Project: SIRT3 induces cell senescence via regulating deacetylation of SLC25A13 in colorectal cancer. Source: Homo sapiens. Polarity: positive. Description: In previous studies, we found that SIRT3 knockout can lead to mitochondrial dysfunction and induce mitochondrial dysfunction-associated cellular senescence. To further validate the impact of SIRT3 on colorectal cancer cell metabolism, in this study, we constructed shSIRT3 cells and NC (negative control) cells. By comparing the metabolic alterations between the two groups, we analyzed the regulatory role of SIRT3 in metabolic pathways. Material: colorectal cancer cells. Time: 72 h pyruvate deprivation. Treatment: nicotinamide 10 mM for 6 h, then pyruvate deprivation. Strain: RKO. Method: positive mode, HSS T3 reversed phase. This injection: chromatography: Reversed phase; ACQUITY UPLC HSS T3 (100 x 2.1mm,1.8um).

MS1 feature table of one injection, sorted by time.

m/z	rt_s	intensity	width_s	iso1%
292.6048	487	3.0e6	3	-
169.0963	487	2.7e6	6	-
189.1225	487	2.5e6	4	-
621.4406	487	2.5e6	3	-
621.3152	487	2.4e6	3	-
203.1381	487	2.3e6	4	-
621.5662	487	2.1e6	3	-
258.1686	487	2.1e6	4	-
710.3608	487	2.1e6	4	-
280.1164	487	2.0e6	3	-
233.1485	487	2.0e6	6	-
621.1900	487	1.8e6	4	-
828.0839	487	1.8e6	3	-
346.2205	487	1.4e6	4	-
96.8415	487	1.3e6	3	-
708.2203	487	1.1e6	5	-
712.0726	487	9.8e5	5	-
151.0859	487	9.0e5	6	-
826.2572	487	9.0e5	5	-
330.2005	487	8.3e5	5	-
436.2265	487	8.2e5	3	-
411.0182	487	6.4e5	8	-
209.1276	487	5.4e5	6	-
361.1699	487	5.3e5	3	-
705.9357	488	5.0e6	4	9
618.1953	488	3.9e6	3	-
217.1036	488	3.8e6	3	-
709.9304	488	3.5e6	3	-
354.0769	488	3.0e6	3	-
706.5085	488	2.9e6	3	-
705.7925	488	2.2e6	3	45
706.6519	488	2.2e6	3	-
434.7779	488	2.1e6	3	39
288.6867	488	1.9e6	3	-
618.4465	488	1.5e6	3	-
828.2520	488	1.4e6	4	-
617.6942	488	1.4e6	3	-
288.9376	488	1.3e6	5	-
708.3632	488	1.3e6	4	-
287.1222	488	1.3e6	5	-
